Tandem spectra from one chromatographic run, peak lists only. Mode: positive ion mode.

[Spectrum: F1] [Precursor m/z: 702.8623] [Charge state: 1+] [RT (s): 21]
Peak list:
	m/z 90.9771 intensiteit 513
	m/z 158.9639 intensiteit 718
	m/z 226.9512 intensiteit 1000
	m/z 294.9391 intensiteit 29
	m/z 362.9260 intensiteit 163
	m/z 430.9119 intensiteit 25
//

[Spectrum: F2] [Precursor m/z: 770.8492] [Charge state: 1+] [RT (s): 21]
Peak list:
	m/z 90.9771 intensiteit 531
	m/z 91.9499 intensiteit 38
	m/z 158.9639 intensiteit 588
	m/z 226.9512 intensiteit 1000
	m/z 294.9390 intensiteit 33
	m/z 362.9263 intensiteit 141
	m/z 430.9127 intensiteit 50
//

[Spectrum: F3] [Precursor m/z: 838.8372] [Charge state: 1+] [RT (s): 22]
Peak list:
	m/z 90.9771 intensiteit 456
	m/z 91.9493 intensiteit 59
	m/z 124.8720 intensiteit 21
	m/z 138.1399 intensiteit 23
	m/z 158.9640 intensiteit 613
	m/z 226.9512 intensiteit 1000
	m/z 294.9370 intensiteit 37
	m/z 322.8789 intensiteit 27
	m/z 362.9263 intensiteit 206
	m/z 430.9113 intensiteit 125
//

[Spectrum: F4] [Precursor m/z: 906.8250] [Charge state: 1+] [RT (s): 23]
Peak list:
	m/z 90.9770 intensiteit 522
	m/z 91.9497 intensiteit 92
	m/z 121.8706 intensiteit 32
	m/z 158.9639 intensiteit 741
	m/z 169.9475 intensiteit 33
	m/z 208.2469 intensiteit 39
	m/z 226.9512 intensiteit 1000
	m/z 362.9285 intensiteit 124
	m/z 430.9153 intensiteit 107
	m/z 522.8141 intensiteit 39
//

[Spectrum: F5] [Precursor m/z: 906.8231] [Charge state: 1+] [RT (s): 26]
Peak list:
	m/z 90.9770 intensiteit 419
	m/z 158.9639 intensiteit 571
	m/z 195.9394 intensiteit 25
	m/z 226.9512 intensiteit 1000
	m/z 283.3121 intensiteit 26
	m/z 310.8341 intensiteit 28
	m/z 362.9249 intensiteit 135
	m/z 430.9132 intensiteit 107
	m/z 527.9236 intensiteit 27
	m/z 900.5209 intensiteit 27
//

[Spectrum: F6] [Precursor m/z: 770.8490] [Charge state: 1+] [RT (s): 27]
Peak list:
	m/z 90.9771 intensiteit 461
	m/z 158.9639 intensiteit 621
	m/z 226.9512 intensiteit 1000
	m/z 294.9399 intensiteit 29
	m/z 362.9257 intensiteit 157
	m/z 430.9113 intensiteit 70
//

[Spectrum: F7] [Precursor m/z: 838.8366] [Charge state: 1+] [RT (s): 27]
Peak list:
	m/z 90.9771 intensiteit 420
	m/z 158.9639 intensiteit 536
	m/z 226.9513 intensiteit 1000
	m/z 294.9387 intensiteit 27
	m/z 362.9261 intensiteit 182
	m/z 430.9141 intensiteit 90
//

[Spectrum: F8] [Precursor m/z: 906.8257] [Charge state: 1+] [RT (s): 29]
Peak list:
	m/z 90.9771 intensiteit 497
	m/z 91.9484 intensiteit 58
	m/z 158.9640 intensiteit 644
	m/z 226.9286 intensiteit 52
	m/z 226.9512 intensiteit 1000
	m/z 294.9393 intensiteit 27
	m/z 324.9872 intensiteit 28
	m/z 362.9253 intensiteit 137
	m/z 430.9130 intensiteit 153
	m/z 441.8680 intensiteit 26
//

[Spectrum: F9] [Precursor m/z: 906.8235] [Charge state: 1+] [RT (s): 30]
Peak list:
	m/z 90.9771 intensiteit 474
	m/z 158.9640 intensiteit 594
	m/z 226.9512 intensiteit 1000
	m/z 258.0933 intensiteit 21
	m/z 362.9265 intensiteit 140
	m/z 430.9128 intensiteit 80
//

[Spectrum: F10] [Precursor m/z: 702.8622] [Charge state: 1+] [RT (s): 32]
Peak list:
	m/z 90.9771 intensiteit 512
	m/z 158.9640 intensiteit 645
	m/z 226.9513 intensiteit 1000
	m/z 294.9380 intensiteit 28
	m/z 362.9254 intensiteit 136
	m/z 430.9121 intensiteit 42
//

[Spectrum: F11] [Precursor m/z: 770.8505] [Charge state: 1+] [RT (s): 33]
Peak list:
	m/z 90.9771 intensiteit 537
	m/z 158.9640 intensiteit 617
	m/z 226.9513 intensiteit 1000
	m/z 294.9398 intensiteit 33
	m/z 362.9256 intensiteit 139
	m/z 430.9146 intensiteit 42
//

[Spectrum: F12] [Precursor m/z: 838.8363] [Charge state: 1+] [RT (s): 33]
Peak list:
	m/z 90.9771 intensiteit 451
	m/z 134.1308 intensiteit 21
	m/z 158.9639 intensiteit 660
	m/z 226.9513 intensiteit 1000
	m/z 362.9258 intensiteit 200
	m/z 430.9130 intensiteit 141
//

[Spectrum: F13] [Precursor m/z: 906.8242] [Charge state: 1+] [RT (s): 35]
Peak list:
	m/z 90.9772 intensiteit 373
	m/z 158.9642 intensiteit 573
	m/z 226.9513 intensiteit 1000
	m/z 362.9271 intensiteit 134
	m/z 391.8961 intensiteit 37
	m/z 407.4633 intensiteit 44
	m/z 430.9144 intensiteit 102
	m/z 653.9987 intensiteit 34
//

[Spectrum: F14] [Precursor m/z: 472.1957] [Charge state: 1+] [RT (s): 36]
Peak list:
	m/z 202.0863 intensiteit 79
	m/z 232.0716 intensiteit 195
	m/z 232.0975 intensiteit 130
	m/z 233.1039 intensiteit 278
	m/z 234.1121 intensiteit 1000
	m/z 250.1074 intensiteit 181
	m/z 264.1233 intensiteit 57
	m/z 408.1431 intensiteit 244
	m/z 440.1704 intensiteit 127
	m/z 472.1960 intensiteit 794
//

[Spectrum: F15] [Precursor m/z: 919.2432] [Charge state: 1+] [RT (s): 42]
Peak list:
	m/z 120.9663 intensiteit 25
	m/z 269.0184 intensiteit 36
	m/z 311.0288 intensiteit 41
	m/z 329.0388 intensiteit 31
	m/z 429.1361 intensiteit 464
	m/z 445.1101 intensiteit 1000
	m/z 467.0912 intensiteit 101
//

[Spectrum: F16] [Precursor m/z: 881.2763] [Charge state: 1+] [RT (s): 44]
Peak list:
	m/z 231.0346 intensiteit 1000
	m/z 235.0448 intensiteit 358
	m/z 249.0641 intensiteit 260
	m/z 277.0555 intensiteit 254
	m/z 333.0816 intensiteit 325
	m/z 361.0763 intensiteit 885
	m/z 379.0869 intensiteit 694
	m/z 429.1242 intensiteit 434
	m/z 447.1346 intensiteit 379
	m/z 475.1284 intensiteit 632
//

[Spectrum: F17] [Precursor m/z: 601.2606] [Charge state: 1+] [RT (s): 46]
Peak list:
	m/z 91.9488 intensiteit 48
	m/z 191.0694 intensiteit 36
	m/z 194.9668 intensiteit 74
	m/z 195.0658 intensiteit 31
	m/z 209.0807 intensiteit 37
	m/z 249.1113 intensiteit 112
	m/z 250.1158 intensiteit 108
	m/z 423.2314 intensiteit 46
	m/z 429.1361 intensiteit 41
	m/z 601.2641 intensiteit 1000
//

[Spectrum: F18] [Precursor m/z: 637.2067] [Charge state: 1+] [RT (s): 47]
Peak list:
	m/z 217.0467 intensiteit 105
	m/z 231.0629 intensiteit 23
	m/z 249.0732 intensiteit 30
	m/z 429.1362 intensiteit 1000
	m/z 637.2072 intensiteit 108
//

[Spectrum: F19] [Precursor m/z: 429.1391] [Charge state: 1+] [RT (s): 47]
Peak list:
	m/z 159.0439 intensiteit 265
	m/z 189.0545 intensiteit 224
	m/z 190.0623 intensiteit 151
	m/z 191.0701 intensiteit 755
	m/z 217.0469 intensiteit 150
	m/z 221.0804 intensiteit 159
	m/z 347.0911 intensiteit 54
	m/z 365.1016 intensiteit 131
	m/z 397.1277 intensiteit 156
	m/z 429.1363 intensiteit 1000
//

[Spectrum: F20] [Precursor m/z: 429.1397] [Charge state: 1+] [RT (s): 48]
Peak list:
	m/z 159.0439 intensiteit 140
	m/z 189.0544 intensiteit 125
	m/z 190.0623 intensiteit 110
	m/z 191.0701 intensiteit 400
	m/z 217.0469 intensiteit 151
	m/z 221.0805 intensiteit 125
	m/z 249.0721 intensiteit 48
	m/z 365.1015 intensiteit 79
	m/z 397.1277 intensiteit 85
	m/z 429.1363 intensiteit 1000
//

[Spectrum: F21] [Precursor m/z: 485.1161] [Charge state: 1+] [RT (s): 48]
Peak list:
	m/z 217.0833 intensiteit 354
	m/z 245.0210 intensiteit 952
	m/z 245.0778 intensiteit 949
	m/z 246.0814 intensiteit 1000
	m/z 247.0837 intensiteit 793
	m/z 261.0521 intensiteit 841
	m/z 421.0675 intensiteit 455
	m/z 453.0918 intensiteit 302
	m/z 453.1426 intensiteit 588
	m/z 467.1092 intensiteit 578
//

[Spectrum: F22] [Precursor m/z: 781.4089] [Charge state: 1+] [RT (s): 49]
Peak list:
	m/z 191.0120 intensiteit 35
	m/z 288.8897 intensiteit 143
	m/z 288.9894 intensiteit 44
	m/z 303.7120 intensiteit 35
	m/z 330.9988 intensiteit 88
	m/z 666.0491 intensiteit 43
	m/z 691.4020 intensiteit 189
	m/z 693.0852 intensiteit 51
	m/z 696.2507 intensiteit 42
	m/z 781.4122 intensiteit 1000
//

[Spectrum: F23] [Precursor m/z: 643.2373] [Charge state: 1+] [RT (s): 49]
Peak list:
	m/z 163.0385 intensiteit 134
	m/z 164.0429 intensiteit 73
	m/z 237.0346 intensiteit 53
	m/z 429.1360 intensiteit 218
	m/z 441.1915 intensiteit 102
	m/z 496.1700 intensiteit 182
	m/z 555.2247 intensiteit 199
	m/z 583.2180 intensiteit 1000
	m/z 611.2057 intensiteit 47
	m/z 643.2347 intensiteit 509
//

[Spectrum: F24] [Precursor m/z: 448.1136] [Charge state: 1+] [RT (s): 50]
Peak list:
	m/z 271.0598 intensiteit 432
	m/z 272.0632 intensiteit 1000
	m/z 448.1135 intensiteit 688
//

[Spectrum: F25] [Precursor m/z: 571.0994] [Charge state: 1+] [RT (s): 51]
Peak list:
	m/z 78.9562 intensiteit 349
	m/z 120.9662 intensiteit 117
	m/z 164.9559 intensiteit 347
	m/z 217.0469 intensiteit 69
	m/z 249.0732 intensiteit 26
	m/z 429.1362 intensiteit 1000
	m/z 445.1099 intensiteit 580
//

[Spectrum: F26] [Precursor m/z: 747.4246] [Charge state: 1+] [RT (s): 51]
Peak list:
	m/z 85.0291 intensiteit 48
	m/z 91.0550 intensiteit 34
	m/z 101.0232 intensiteit 36
	m/z 140.0752 intensiteit 36
	m/z 341.0821 intensiteit 61
	m/z 469.2068 intensiteit 103
	m/z 506.8406 intensiteit 49
	m/z 519.2916 intensiteit 136
	m/z 747.4274 intensiteit 1000
//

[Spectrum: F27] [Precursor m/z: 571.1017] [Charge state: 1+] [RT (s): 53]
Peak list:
	m/z 78.9562 intensiteit 351
	m/z 120.9663 intensiteit 111
	m/z 164.9559 intensiteit 326
	m/z 217.0470 intensiteit 78
	m/z 249.0728 intensiteit 23
	m/z 429.1363 intensiteit 1000
	m/z 445.1102 intensiteit 564
//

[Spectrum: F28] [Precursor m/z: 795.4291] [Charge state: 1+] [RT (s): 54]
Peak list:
	m/z 129.0973 intensiteit 29
	m/z 177.0548 intensiteit 34
	m/z 209.0809 intensiteit 101
	m/z 311.7282 intensiteit 30
	m/z 388.9263 intensiteit 55
	m/z 389.0585 intensiteit 33
	m/z 389.1790 intensiteit 117
	m/z 757.9044 intensiteit 30
	m/z 795.4272 intensiteit 1000
//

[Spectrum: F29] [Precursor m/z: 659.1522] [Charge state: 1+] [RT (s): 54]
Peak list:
	m/z 176.9921 intensiteit 99
	m/z 207.0038 intensiteit 23
	m/z 217.0476 intensiteit 70
	m/z 249.0737 intensiteit 23
	m/z 253.0081 intensiteit 515
	m/z 429.1363 intensiteit 1000
	m/z 445.1099 intensiteit 601
//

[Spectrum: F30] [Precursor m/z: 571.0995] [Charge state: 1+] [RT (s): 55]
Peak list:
	m/z 78.9562 intensiteit 363
	m/z 120.9663 intensiteit 116
	m/z 164.9559 intensiteit 311
	m/z 217.0469 intensiteit 76
	m/z 249.0733 intensiteit 23
	m/z 429.1363 intensiteit 1000
	m/z 445.1102 intensiteit 593
//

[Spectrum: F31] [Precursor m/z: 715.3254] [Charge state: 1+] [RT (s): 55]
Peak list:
	m/z 91.9492 intensiteit 113
	m/z 104.1073 intensiteit 114
	m/z 104.8710 intensiteit 57
	m/z 308.9373 intensiteit 210
	m/z 605.9584 intensiteit 69
	m/z 624.3254 intensiteit 61
	m/z 672.6795 intensiteit 72
	m/z 715.3217 intensiteit 1000
//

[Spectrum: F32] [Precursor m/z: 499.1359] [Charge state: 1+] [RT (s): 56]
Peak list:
	m/z 245.0205 intensiteit 63
	m/z 261.0521 intensiteit 1000
	m/z 268.9818 intensiteit 34
	m/z 306.9376 intensiteit 87
	m/z 407.0899 intensiteit 42
	m/z 411.1190 intensiteit 22
	m/z 435.0841 intensiteit 95
	m/z 439.1154 intensiteit 121
	m/z 467.1096 intensiteit 581
	m/z 499.1340 intensiteit 178
//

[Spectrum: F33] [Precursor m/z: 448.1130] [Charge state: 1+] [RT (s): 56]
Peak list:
	m/z 271.0598 intensiteit 432
	m/z 272.0631 intensiteit 1000
	m/z 448.1134 intensiteit 689
//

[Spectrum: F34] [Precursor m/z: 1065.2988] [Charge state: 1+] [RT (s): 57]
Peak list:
	m/z 166.0296 intensiteit 29
	m/z 176.9923 intensiteit 55
	m/z 207.0027 intensiteit 37
	m/z 217.0474 intensiteit 44
	m/z 253.0081 intensiteit 640
	m/z 346.0179 intensiteit 26
	m/z 429.1360 intensiteit 1000
	m/z 445.1095 intensiteit 740
//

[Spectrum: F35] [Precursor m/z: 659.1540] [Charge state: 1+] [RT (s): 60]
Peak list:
	m/z 163.0130 intensiteit 26
	m/z 176.9924 intensiteit 82
	m/z 207.0027 intensiteit 35
	m/z 217.0468 intensiteit 79
	m/z 253.0081 intensiteit 551
	m/z 429.1363 intensiteit 1000
	m/z 445.1101 intensiteit 586
//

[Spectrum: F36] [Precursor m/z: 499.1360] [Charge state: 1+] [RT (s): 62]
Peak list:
	m/z 192.9660 intensiteit 86
	m/z 245.0206 intensiteit 61
	m/z 261.0521 intensiteit 1000
	m/z 268.9817 intensiteit 141
	m/z 306.9379 intensiteit 285
	m/z 407.0891 intensiteit 34
	m/z 435.0843 intensiteit 83
	m/z 439.1147 intensiteit 126
	m/z 467.1098 intensiteit 585
	m/z 499.1348 intensiteit 186
//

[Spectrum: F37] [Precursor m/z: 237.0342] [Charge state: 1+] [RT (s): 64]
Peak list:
	m/z 103.0061 intensiteit 138
	m/z 143.0186 intensiteit 130
	m/z 145.0161 intensiteit 569
	m/z 147.0392 intensiteit 320
	m/z 161.0184 intensiteit 1000
	m/z 175.0340 intensiteit 126
	m/z 190.9882 intensiteit 151
	m/z 191.0707 intensiteit 119
	m/z 209.0808 intensiteit 230
	m/z 237.0343 intensiteit 277
//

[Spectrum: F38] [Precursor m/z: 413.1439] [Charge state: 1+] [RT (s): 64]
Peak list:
	m/z 157.0162 intensiteit 74
	m/z 223.0479 intensiteit 138
	m/z 247.0478 intensiteit 103
	m/z 251.0433 intensiteit 162
	m/z 251.0877 intensiteit 99
	m/z 265.0590 intensiteit 282
	m/z 277.0592 intensiteit 736
	m/z 307.0698 intensiteit 98
	m/z 367.0996 intensiteit 62
	m/z 413.1419 intensiteit 1000
//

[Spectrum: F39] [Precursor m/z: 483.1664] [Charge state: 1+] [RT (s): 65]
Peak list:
	m/z 181.0490 intensiteit 61
	m/z 209.0805 intensiteit 45
	m/z 213.0517 intensiteit 131
	m/z 217.0835 intensiteit 293
	m/z 245.0781 intensiteit 1000
	m/z 307.0867 intensiteit 93
	m/z 419.1055 intensiteit 40
	m/z 423.1411 intensiteit 56
	m/z 451.1355 intensiteit 206
	m/z 483.1666 intensiteit 65
//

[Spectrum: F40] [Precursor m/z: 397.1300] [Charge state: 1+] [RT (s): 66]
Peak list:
	m/z 98.9759 intensiteit 27
	m/z 119.0856 intensiteit 44
	m/z 131.0491 intensiteit 47
	m/z 159.0440 intensiteit 433
	m/z 189.0546 intensiteit 173
	m/z 190.0627 intensiteit 31
	m/z 191.0701 intensiteit 1000
	m/z 277.0413 intensiteit 32
	m/z 365.1014 intensiteit 87
	m/z 397.1284 intensiteit 38
//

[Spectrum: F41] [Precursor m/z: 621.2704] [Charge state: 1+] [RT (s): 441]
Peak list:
	m/z 109.0567 intensiteit 62
	m/z 310.2005 intensiteit 70
	m/z 380.8672 intensiteit 64
	m/z 533.2523 intensiteit 92
	m/z 561.1691 intensiteit 112
	m/z 561.2495 intensiteit 1000
	m/z 621.2695 intensiteit 528
//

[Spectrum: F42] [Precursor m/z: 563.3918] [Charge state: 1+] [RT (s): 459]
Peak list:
	m/z 147.1062 intensiteit 32
	m/z 175.8367 intensiteit 30
	m/z 251.1256 intensiteit 162
	m/z 279.0911 intensiteit 26
	m/z 280.1512 intensiteit 26
	m/z 307.1509 intensiteit 136
	m/z 310.2227 intensiteit 40
	m/z 342.0072 intensiteit 28
	m/z 563.3912 intensiteit 1000
//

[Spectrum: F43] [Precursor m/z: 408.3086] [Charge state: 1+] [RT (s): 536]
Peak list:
	m/z 81.0191 intensiteit 902
	m/z 94.0266 intensiteit 391
	m/z 150.0892 intensiteit 195
	m/z 164.1044 intensiteit 230
	m/z 178.1204 intensiteit 189
	m/z 192.1360 intensiteit 129
	m/z 206.1519 intensiteit 215
	m/z 221.1745 intensiteit 269
	m/z 250.1773 intensiteit 1000
	m/z 266.1727 intensiteit 255
//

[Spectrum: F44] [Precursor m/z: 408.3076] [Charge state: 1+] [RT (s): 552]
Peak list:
	m/z 81.0191 intensiteit 858
	m/z 94.0267 intensiteit 261
	m/z 108.0424 intensiteit 111
	m/z 136.0737 intensiteit 139
	m/z 150.0894 intensiteit 160
	m/z 164.1048 intensiteit 149
	m/z 178.1210 intensiteit 171
	m/z 221.1757 intensiteit 240
	m/z 250.1772 intensiteit 1000
	m/z 266.1744 intensiteit 182
//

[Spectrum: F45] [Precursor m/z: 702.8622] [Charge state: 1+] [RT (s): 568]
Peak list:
	m/z 90.9771 intensiteit 564
	m/z 100.1267 intensiteit 21
	m/z 158.9639 intensiteit 656
	m/z 210.1646 intensiteit 29
	m/z 226.9513 intensiteit 1000
	m/z 294.9406 intensiteit 34
	m/z 362.9255 intensiteit 169
	m/z 688.3889 intensiteit 29
//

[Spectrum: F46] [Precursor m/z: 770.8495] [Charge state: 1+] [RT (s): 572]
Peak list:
	m/z 90.9771 intensiteit 450
	m/z 158.9640 intensiteit 586
	m/z 226.9511 intensiteit 1000
	m/z 226.9723 intensiteit 54
	m/z 282.0519 intensiteit 34
	m/z 362.9259 intensiteit 101
	m/z 419.7251 intensiteit 31
//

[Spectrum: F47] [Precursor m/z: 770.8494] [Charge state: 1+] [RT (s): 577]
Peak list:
	m/z 90.9771 intensiteit 530
	m/z 158.9639 intensiteit 576
	m/z 171.7968 intensiteit 20
	m/z 226.9511 intensiteit 1000
	m/z 271.2962 intensiteit 24
	m/z 294.9385 intensiteit 29
	m/z 362.9258 intensiteit 159
	m/z 430.9150 intensiteit 64
	m/z 478.9247 intensiteit 24
	m/z 756.7339 intensiteit 28
//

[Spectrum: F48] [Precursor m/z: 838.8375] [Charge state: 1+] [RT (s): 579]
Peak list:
	m/z 90.9771 intensiteit 413
	m/z 115.9880 intensiteit 25
	m/z 158.9641 intensiteit 622
	m/z 226.9513 intensiteit 1000
	m/z 263.7790 intensiteit 21
	m/z 294.9375 intensiteit 29
	m/z 362.9260 intensiteit 195
	m/z 430.9142 intensiteit 125
	m/z 536.8256 intensiteit 27
	m/z 641.4337 intensiteit 30
//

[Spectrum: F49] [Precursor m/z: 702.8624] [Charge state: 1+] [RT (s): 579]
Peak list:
	m/z 90.9770 intensiteit 441
	m/z 158.9639 intensiteit 533
	m/z 226.9511 intensiteit 1000
	m/z 362.9253 intensiteit 142
//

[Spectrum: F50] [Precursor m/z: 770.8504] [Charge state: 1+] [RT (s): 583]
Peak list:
	m/z 90.9771 intensiteit 532
	m/z 158.9640 intensiteit 633
	m/z 226.9512 intensiteit 1000
	m/z 294.9373 intensiteit 26
	m/z 362.9258 intensiteit 123
	m/z 430.9127 intensiteit 68
	m/z 528.1234 intensiteit 22
//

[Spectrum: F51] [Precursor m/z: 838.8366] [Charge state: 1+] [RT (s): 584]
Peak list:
	m/z 90.9771 intensiteit 415
	m/z 158.9639 intensiteit 636
	m/z 226.9512 intensiteit 1000
	m/z 294.9378 intensiteit 37
	m/z 319.2713 intensiteit 21
	m/z 362.9261 intensiteit 183
	m/z 430.9136 intensiteit 103
	m/z 512.7314 intensiteit 27
	m/z 786.0767 intensiteit 21
//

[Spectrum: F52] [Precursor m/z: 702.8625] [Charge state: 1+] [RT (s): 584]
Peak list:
	m/z 90.9771 intensiteit 493
	m/z 158.9639 intensiteit 639
	m/z 226.9512 intensiteit 1000
	m/z 294.9408 intensiteit 37
	m/z 362.9254 intensiteit 146
	m/z 430.9144 intensiteit 27
//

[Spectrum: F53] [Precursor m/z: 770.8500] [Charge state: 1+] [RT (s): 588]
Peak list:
	m/z 90.9771 intensiteit 452
	m/z 158.9640 intensiteit 596
	m/z 226.9512 intensiteit 1000
	m/z 362.9258 intensiteit 152
	m/z 430.9128 intensiteit 78
//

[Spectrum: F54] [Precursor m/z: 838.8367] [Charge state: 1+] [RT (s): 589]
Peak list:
	m/z 90.9771 intensiteit 412
	m/z 158.9639 intensiteit 604
	m/z 226.9286 intensiteit 48
	m/z 226.9512 intensiteit 1000
	m/z 294.9383 intensiteit 23
	m/z 362.9259 intensiteit 200
	m/z 430.9129 intensiteit 124
	m/z 703.7916 intensiteit 23
//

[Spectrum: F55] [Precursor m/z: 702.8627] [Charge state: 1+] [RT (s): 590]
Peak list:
	m/z 90.9771 intensiteit 468
	m/z 158.9640 intensiteit 583
	m/z 226.9513 intensiteit 1000
	m/z 294.9391 intensiteit 28
	m/z 362.9260 intensiteit 127
	m/z 430.9120 intensiteit 32
//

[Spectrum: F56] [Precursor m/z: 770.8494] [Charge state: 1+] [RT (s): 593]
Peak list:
	m/z 90.9771 intensiteit 437
	m/z 158.9639 intensiteit 592
	m/z 226.9512 intensiteit 1000
	m/z 294.9385 intensiteit 22
	m/z 362.9251 intensiteit 125
	m/z 430.9138 intensiteit 50
//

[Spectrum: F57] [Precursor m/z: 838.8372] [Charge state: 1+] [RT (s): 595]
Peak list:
	m/z 90.9771 intensiteit 503
	m/z 91.9466 intensiteit 22
	m/z 158.9641 intensiteit 693
	m/z 226.9513 intensiteit 1000
	m/z 294.9390 intensiteit 44
	m/z 362.9254 intensiteit 214
	m/z 430.9133 intensiteit 105
	m/z 604.0720 intensiteit 25
	m/z 772.1863 intensiteit 21
	m/z 803.5399 intensiteit 21
//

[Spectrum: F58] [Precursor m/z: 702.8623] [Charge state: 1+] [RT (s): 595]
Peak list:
	m/z 90.9771 intensiteit 483
	m/z 158.9639 intensiteit 605
	m/z 226.9512 intensiteit 1000
	m/z 294.9384 intensiteit 49
	m/z 362.9258 intensiteit 140
	m/z 430.9129 intensiteit 25
//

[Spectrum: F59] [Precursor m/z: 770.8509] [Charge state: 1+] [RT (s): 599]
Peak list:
	m/z 90.9771 intensiteit 437
	m/z 158.9639 intensiteit 620
	m/z 226.9512 intensiteit 1000
	m/z 294.9380 intensiteit 24
	m/z 362.9254 intensiteit 141
	m/z 430.9127 intensiteit 65
//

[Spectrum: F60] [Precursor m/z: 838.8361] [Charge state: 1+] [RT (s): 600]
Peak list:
	m/z 90.9771 intensiteit 464
	m/z 158.9639 intensiteit 664
	m/z 226.9513 intensiteit 1000
	m/z 294.9386 intensiteit 22
	m/z 310.2266 intensiteit 25
	m/z 362.9259 intensiteit 160
	m/z 430.9138 intensiteit 113
	m/z 540.5768 intensiteit 20
//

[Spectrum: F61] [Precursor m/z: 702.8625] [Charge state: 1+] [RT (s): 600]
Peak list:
	m/z 90.9771 intensiteit 510
	m/z 158.9640 intensiteit 593
	m/z 226.9513 intensiteit 1000
	m/z 294.9378 intensiteit 33
	m/z 362.9254 intensiteit 129
	m/z 430.9126 intensiteit 29
//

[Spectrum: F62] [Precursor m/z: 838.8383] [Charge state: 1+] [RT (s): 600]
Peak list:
	m/z 90.9771 intensiteit 406
	m/z 158.9639 intensiteit 604
	m/z 162.9050 intensiteit 20
	m/z 179.9611 intensiteit 21
	m/z 226.9512 intensiteit 1000
	m/z 294.9383 intensiteit 30
	m/z 362.9272 intensiteit 193
	m/z 430.9124 intensiteit 110
	m/z 592.8889 intensiteit 22
//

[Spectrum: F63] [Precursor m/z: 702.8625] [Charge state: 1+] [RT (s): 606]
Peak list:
	m/z 90.9771 intensiteit 482
	m/z 158.9640 intensiteit 624
	m/z 226.9513 intensiteit 1000
	m/z 294.9390 intensiteit 34
	m/z 362.9264 intensiteit 118
	m/z 430.9126 intensiteit 29
//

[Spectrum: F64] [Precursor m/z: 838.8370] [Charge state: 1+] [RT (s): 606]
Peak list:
	m/z 90.9771 intensiteit 429
	m/z 158.9640 intensiteit 582
	m/z 226.9513 intensiteit 1000
	m/z 294.9384 intensiteit 41
	m/z 362.9256 intensiteit 175
	m/z 430.9145 intensiteit 143
	m/z 775.9297 intensiteit 20
//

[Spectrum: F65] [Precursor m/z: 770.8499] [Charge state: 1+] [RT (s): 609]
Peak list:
	m/z 90.9771 intensiteit 472
	m/z 158.9640 intensiteit 542
	m/z 226.9512 intensiteit 1000
	m/z 362.9267 intensiteit 115
	m/z 430.9134 intensiteit 48
//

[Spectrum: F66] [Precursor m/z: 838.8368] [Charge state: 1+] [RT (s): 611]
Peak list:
	m/z 90.9771 intensiteit 392
	m/z 158.9639 intensiteit 639
	m/z 226.9512 intensiteit 1000
	m/z 294.9396 intensiteit 33
	m/z 310.2530 intensiteit 24
	m/z 362.9258 intensiteit 200
	m/z 430.9135 intensiteit 127
//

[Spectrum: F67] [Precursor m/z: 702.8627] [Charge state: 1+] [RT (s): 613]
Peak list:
	m/z 90.9771 intensiteit 433
	m/z 158.9639 intensiteit 604
	m/z 226.9512 intensiteit 1000
	m/z 294.9389 intensiteit 25
	m/z 362.9258 intensiteit 130
	m/z 430.9142 intensiteit 24
//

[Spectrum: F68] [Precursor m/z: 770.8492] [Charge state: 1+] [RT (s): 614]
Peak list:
	m/z 90.9771 intensiteit 487
	m/z 158.9639 intensiteit 594
	m/z 226.9512 intensiteit 1000
	m/z 294.9378 intensiteit 28
	m/z 362.9261 intensiteit 162
	m/z 430.9131 intensiteit 60
//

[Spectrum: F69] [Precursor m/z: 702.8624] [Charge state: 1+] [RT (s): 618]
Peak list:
	m/z 90.9771 intensiteit 457
	m/z 158.9640 intensiteit 580
	m/z 226.9513 intensiteit 1000
	m/z 294.9391 intensiteit 29
	m/z 362.9264 intensiteit 124
	m/z 430.9132 intensiteit 31
//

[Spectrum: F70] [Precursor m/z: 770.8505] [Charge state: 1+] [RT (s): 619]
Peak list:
	m/z 90.9771 intensiteit 508
	m/z 158.9640 intensiteit 609
	m/z 226.9512 intensiteit 1000
	m/z 294.9385 intensiteit 23
	m/z 362.9260 intensiteit 171
	m/z 430.9119 intensiteit 50
//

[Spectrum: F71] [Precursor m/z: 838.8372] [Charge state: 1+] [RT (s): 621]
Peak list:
	m/z 90.9771 intensiteit 453
	m/z 158.9640 intensiteit 623
	m/z 183.1070 intensiteit 22
	m/z 226.9514 intensiteit 1000
	m/z 294.9392 intensiteit 25
	m/z 362.9258 intensiteit 202
	m/z 430.9121 intensiteit 91
	m/z 716.0359 intensiteit 25
//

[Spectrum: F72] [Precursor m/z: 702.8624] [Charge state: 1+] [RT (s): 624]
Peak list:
	m/z 90.9771 intensiteit 516
	m/z 158.9639 intensiteit 639
	m/z 226.9512 intensiteit 1000
	m/z 294.9380 intensiteit 42
	m/z 362.9255 intensiteit 134
	m/z 430.9147 intensiteit 36
//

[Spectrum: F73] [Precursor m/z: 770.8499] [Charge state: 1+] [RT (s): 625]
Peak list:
	m/z 90.9771 intensiteit 457
	m/z 158.9639 intensiteit 551
	m/z 226.9512 intensiteit 1000
	m/z 294.9378 intensiteit 25
	m/z 362.9263 intensiteit 137
	m/z 430.9139 intensiteit 55
//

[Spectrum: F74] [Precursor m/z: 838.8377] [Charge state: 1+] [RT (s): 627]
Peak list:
	m/z 90.9771 intensiteit 348
	m/z 158.9639 intensiteit 656
	m/z 226.9512 intensiteit 1000
	m/z 294.9384 intensiteit 36
	m/z 320.1122 intensiteit 23
	m/z 362.9254 intensiteit 197
	m/z 430.9137 intensiteit 95
	m/z 768.9088 intensiteit 21
	m/z 775.1811 intensiteit 31
//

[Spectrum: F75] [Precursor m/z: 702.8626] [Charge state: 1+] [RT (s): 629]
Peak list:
	m/z 90.9771 intensiteit 499
	m/z 158.9639 intensiteit 608
	m/z 226.9512 intensiteit 1000
	m/z 294.9401 intensiteit 38
	m/z 362.9262 intensiteit 145
	m/z 430.9139 intensiteit 27
//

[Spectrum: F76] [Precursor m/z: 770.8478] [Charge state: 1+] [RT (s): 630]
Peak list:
	m/z 90.9771 intensiteit 426
	m/z 158.9639 intensiteit 554
	m/z 226.9511 intensiteit 1000
	m/z 294.9383 intensiteit 32
	m/z 362.9258 intensiteit 153
	m/z 430.9141 intensiteit 39
//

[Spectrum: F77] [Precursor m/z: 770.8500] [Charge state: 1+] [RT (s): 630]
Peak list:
	m/z 90.9771 intensiteit 505
	m/z 158.9639 intensiteit 626
	m/z 226.9512 intensiteit 1000
	m/z 294.9377 intensiteit 25
	m/z 362.9260 intensiteit 121
	m/z 430.9113 intensiteit 55
//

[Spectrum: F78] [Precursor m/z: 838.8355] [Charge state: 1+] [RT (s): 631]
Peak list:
	m/z 90.9771 intensiteit 422
	m/z 158.9640 intensiteit 599
	m/z 226.9512 intensiteit 1000
	m/z 294.9395 intensiteit 73
	m/z 361.1163 intensiteit 22
	m/z 362.9265 intensiteit 191
	m/z 370.9193 intensiteit 22
	m/z 430.9127 intensiteit 122
	m/z 497.0661 intensiteit 24
	m/z 757.5303 intensiteit 27
//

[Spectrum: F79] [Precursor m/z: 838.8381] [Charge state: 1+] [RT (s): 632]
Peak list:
	m/z 90.9771 intensiteit 425
	m/z 158.9638 intensiteit 651
	m/z 215.8256 intensiteit 23
	m/z 220.8394 intensiteit 21
	m/z 226.9512 intensiteit 1000
	m/z 362.9246 intensiteit 198
	m/z 382.6710 intensiteit 22
	m/z 430.9132 intensiteit 110
	m/z 451.5091 intensiteit 24
//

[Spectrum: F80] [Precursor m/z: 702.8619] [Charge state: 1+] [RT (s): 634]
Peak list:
	m/z 90.9771 intensiteit 508
	m/z 158.9639 intensiteit 642
	m/z 226.9512 intensiteit 1000
	m/z 294.9386 intensiteit 44
	m/z 362.9251 intensiteit 127
	m/z 430.9144 intensiteit 29
//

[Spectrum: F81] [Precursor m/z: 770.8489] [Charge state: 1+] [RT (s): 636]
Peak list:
	m/z 90.9770 intensiteit 478
	m/z 158.9639 intensiteit 553
	m/z 226.9512 intensiteit 1000
	m/z 362.9247 intensiteit 124
	m/z 430.9128 intensiteit 50
//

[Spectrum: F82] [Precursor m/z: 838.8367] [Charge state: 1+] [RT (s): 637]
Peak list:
	m/z 84.0538 intensiteit 24
	m/z 90.9770 intensiteit 380
	m/z 92.9494 intensiteit 21
	m/z 158.9638 intensiteit 639
	m/z 226.9512 intensiteit 1000
	m/z 310.2208 intensiteit 27
	m/z 362.9260 intensiteit 186
	m/z 430.9128 intensiteit 99
	m/z 801.0637 intensiteit 22
//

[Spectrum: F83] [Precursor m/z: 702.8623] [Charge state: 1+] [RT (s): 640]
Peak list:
	m/z 90.9771 intensiteit 502
	m/z 158.9639 intensiteit 624
	m/z 226.9512 intensiteit 1000
	m/z 294.9390 intensiteit 36
	m/z 362.9258 intensiteit 129
	m/z 430.9128 intensiteit 30
//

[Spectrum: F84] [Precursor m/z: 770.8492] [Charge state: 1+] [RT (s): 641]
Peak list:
	m/z 90.9771 intensiteit 435
	m/z 158.9639 intensiteit 592
	m/z 226.9511 intensiteit 1000
	m/z 294.9391 intensiteit 28
	m/z 310.2219 intensiteit 25
	m/z 362.9244 intensiteit 130
	m/z 430.9122 intensiteit 62
//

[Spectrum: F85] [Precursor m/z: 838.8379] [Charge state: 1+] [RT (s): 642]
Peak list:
	m/z 90.9771 intensiteit 464
	m/z 158.9639 intensiteit 623
	m/z 193.9116 intensiteit 30
	m/z 226.9513 intensiteit 1000
	m/z 294.9395 intensiteit 70
	m/z 362.9246 intensiteit 240
	m/z 430.9127 intensiteit 89
	m/z 469.8817 intensiteit 26
	m/z 585.4338 intensiteit 26
//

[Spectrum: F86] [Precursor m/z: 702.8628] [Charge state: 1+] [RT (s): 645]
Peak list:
	m/z 90.9771 intensiteit 479
	m/z 158.9640 intensiteit 604
	m/z 226.9513 intensiteit 1000
	m/z 294.9387 intensiteit 39
	m/z 362.9256 intensiteit 117
	m/z 430.9132 intensiteit 24
//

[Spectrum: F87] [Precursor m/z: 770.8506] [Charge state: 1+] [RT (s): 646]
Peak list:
	m/z 90.9771 intensiteit 470
	m/z 158.9640 intensiteit 566
	m/z 226.9513 intensiteit 1000
	m/z 362.9255 intensiteit 156
	m/z 430.9147 intensiteit 48
	m/z 496.0053 intensiteit 24
//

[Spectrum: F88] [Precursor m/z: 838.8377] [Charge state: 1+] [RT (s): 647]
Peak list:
	m/z 90.9770 intensiteit 363
	m/z 158.9640 intensiteit 581
	m/z 171.1820 intensiteit 31
	m/z 226.9514 intensiteit 1000
	m/z 261.0598 intensiteit 29
	m/z 294.9407 intensiteit 34
	m/z 362.9250 intensiteit 204
	m/z 430.9158 intensiteit 84
	m/z 702.3121 intensiteit 41
//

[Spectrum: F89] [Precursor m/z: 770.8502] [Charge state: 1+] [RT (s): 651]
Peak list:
	m/z 90.9771 intensiteit 504
	m/z 158.9640 intensiteit 545
	m/z 226.9513 intensiteit 1000
	m/z 234.1998 intensiteit 23
	m/z 310.2249 intensiteit 25
	m/z 362.9265 intensiteit 155
	m/z 421.8553 intensiteit 23
	m/z 430.9150 intensiteit 41
	m/z 536.2014 intensiteit 23
	m/z 570.1276 intensiteit 22
//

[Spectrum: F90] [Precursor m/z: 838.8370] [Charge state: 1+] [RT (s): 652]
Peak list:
	m/z 90.9771 intensiteit 425
	m/z 158.9641 intensiteit 595
	m/z 210.8200 intensiteit 35
	m/z 226.9511 intensiteit 1000
	m/z 310.2463 intensiteit 45
	m/z 362.9243 intensiteit 182
	m/z 430.9140 intensiteit 88
	m/z 527.1419 intensiteit 37
	m/z 547.7225 intensiteit 34
	m/z 745.5405 intensiteit 43
//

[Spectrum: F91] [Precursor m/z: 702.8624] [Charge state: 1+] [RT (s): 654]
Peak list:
	m/z 90.9771 intensiteit 544
	m/z 158.9639 intensiteit 689
	m/z 226.9512 intensiteit 1000
	m/z 294.9394 intensiteit 25
	m/z 362.9257 intensiteit 127
	m/z 430.9121 intensiteit 30
//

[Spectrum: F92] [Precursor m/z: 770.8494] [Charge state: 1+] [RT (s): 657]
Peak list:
	m/z 90.9771 intensiteit 565
	m/z 158.9640 intensiteit 629
	m/z 226.9511 intensiteit 1000
	m/z 226.9723 intensiteit 55
	m/z 240.8005 intensiteit 36
	m/z 362.9265 intensiteit 174
	m/z 430.9135 intensiteit 53
//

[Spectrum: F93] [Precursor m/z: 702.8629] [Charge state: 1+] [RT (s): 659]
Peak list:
	m/z 90.9771 intensiteit 437
	m/z 158.9639 intensiteit 581
	m/z 226.9512 intensiteit 1000
	m/z 362.9257 intensiteit 108
	m/z 430.9115 intensiteit 33
	m/z 440.8903 intensiteit 21
//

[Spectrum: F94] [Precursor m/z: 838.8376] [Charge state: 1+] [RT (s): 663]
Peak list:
	m/z 90.9771 intensiteit 440
	m/z 158.9637 intensiteit 543
	m/z 226.9511 intensiteit 1000
	m/z 294.9392 intensiteit 57
	m/z 310.2720 intensiteit 53
	m/z 310.9566 intensiteit 57
	m/z 362.9247 intensiteit 161
	m/z 430.9128 intensiteit 85
	m/z 455.3794 intensiteit 57
	m/z 785.1137 intensiteit 57
//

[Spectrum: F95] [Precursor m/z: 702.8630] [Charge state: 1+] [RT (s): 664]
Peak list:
	m/z 90.9771 intensiteit 523
	m/z 158.9640 intensiteit 629
	m/z 226.9512 intensiteit 1000
	m/z 294.9371 intensiteit 26
	m/z 362.9252 intensiteit 126
	m/z 430.9140 intensiteit 29
	m/z 507.5921 intensiteit 21
//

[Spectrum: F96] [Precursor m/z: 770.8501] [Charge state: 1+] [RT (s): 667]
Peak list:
	m/z 90.9771 intensiteit 444
	m/z 113.0432 intensiteit 32
	m/z 158.9640 intensiteit 567
	m/z 226.9511 intensiteit 1000
	m/z 294.9436 intensiteit 38
	m/z 362.9267 intensiteit 120
	m/z 517.1576 intensiteit 35
	m/z 732.4205 intensiteit 31
//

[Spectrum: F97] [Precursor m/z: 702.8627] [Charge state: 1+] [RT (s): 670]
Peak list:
	m/z 90.9771 intensiteit 505
	m/z 158.9639 intensiteit 635
	m/z 226.9513 intensiteit 1000
	m/z 294.9396 intensiteit 39
	m/z 362.9248 intensiteit 124
	m/z 430.9143 intensiteit 39
	m/z 596.5406 intensiteit 20
	m/z 611.0355 intensiteit 24
//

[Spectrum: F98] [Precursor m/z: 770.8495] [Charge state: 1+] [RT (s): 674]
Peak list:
	m/z 85.9606 intensiteit 28
	m/z 90.9771 intensiteit 491
	m/z 158.9640 intensiteit 664
	m/z 226.9512 intensiteit 1000
	m/z 226.9725 intensiteit 59
	m/z 336.8310 intensiteit 32
	m/z 362.9261 intensiteit 152
	m/z 379.9793 intensiteit 29
	m/z 430.9135 intensiteit 57
	m/z 517.0907 intensiteit 34
//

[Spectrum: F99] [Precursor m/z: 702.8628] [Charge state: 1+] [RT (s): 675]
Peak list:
	m/z 90.9771 intensiteit 446
	m/z 158.9639 intensiteit 633
	m/z 226.9511 intensiteit 1000
	m/z 294.9386 intensiteit 44
	m/z 310.2631 intensiteit 20
	m/z 362.9260 intensiteit 111
//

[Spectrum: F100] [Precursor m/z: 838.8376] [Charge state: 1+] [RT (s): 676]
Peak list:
	m/z 90.9771 intensiteit 521
	m/z 158.9640 intensiteit 578
	m/z 226.9512 intensiteit 1000
	m/z 338.0765 intensiteit 42
	m/z 362.9266 intensiteit 146
	m/z 430.9120 intensiteit 117
	m/z 569.8522 intensiteit 52
//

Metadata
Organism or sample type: Stachytarpheta cayennensis
Mass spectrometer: Q Exactive
Latitude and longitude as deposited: 21.63 N, 158.04 W
Method: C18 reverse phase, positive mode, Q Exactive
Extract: methanol-water (4:1)
Material: plant
Study: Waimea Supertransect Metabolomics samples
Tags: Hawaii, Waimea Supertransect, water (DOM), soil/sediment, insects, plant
